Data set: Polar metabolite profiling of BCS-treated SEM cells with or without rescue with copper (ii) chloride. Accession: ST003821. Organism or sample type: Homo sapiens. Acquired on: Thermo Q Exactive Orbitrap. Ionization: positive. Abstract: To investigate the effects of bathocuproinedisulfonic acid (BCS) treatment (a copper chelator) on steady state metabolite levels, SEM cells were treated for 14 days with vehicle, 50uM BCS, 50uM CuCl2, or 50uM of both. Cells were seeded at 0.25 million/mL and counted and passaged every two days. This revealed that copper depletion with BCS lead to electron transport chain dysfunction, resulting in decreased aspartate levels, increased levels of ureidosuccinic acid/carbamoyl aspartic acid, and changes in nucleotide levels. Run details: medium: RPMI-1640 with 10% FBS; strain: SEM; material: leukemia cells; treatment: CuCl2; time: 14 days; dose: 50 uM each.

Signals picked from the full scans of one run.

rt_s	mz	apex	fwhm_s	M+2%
112	788.608	6.4e7	16	13
112	732.549	4.7e7	12	24
112	758.561	3.1e7	12	-
112	810.595	2.7e7	13	-
112	784.578	1.8e7	12	-
112	812.609	1.4e7	15	-
112	782.562	1.3e7	12	-
112	746.565	9.9e6	17	15
112	706.532	8.0e6	13	10
112	796.614	7.1e6	13	-
112	794.599	7.1e6	13	-
112	772.577	6.7e6	10	-
112	774.592	6.4e6	13	11
112	84.508	5.8e6	12	-
112	718.569	5.6e6	13	-
112	730.534	5.5e6	10	-
112	87.399	4.4e6	9	-
112	780.547	4.0e6	12	-
112	744.586	3.4e6	13	-
112	820.616	3.3e6	13	-
112	756.545	3.2e6	10	-
112	772.613	2.8e6	13	-
112	84.620	2.7e6	13	-
112	87.623	2.7e6	15	-
112	766.566	2.5e6	10	-
112	704.518	2.3e6	12	-
112	81.394	2.3e6	10	-
112	770.597	2.2e6	15	-
112	87.510	2.1e6	12	-
112	720.583	2.0e6	13	-
112	718.533	1.8e6	15	-
112	716.553	1.7e6	12	-
112	798.593	1.7e6	13	-
112	84.284	1.4e6	10	-
112	470.067	1.3e6	10	-
112	89.842	1.3e6	10	-
112	87.734	1.3e6	13	-
112	690.535	1.2e6	12	-
112	720.547	1.2e6	12	-
112	90.066	1.2e6	9	-
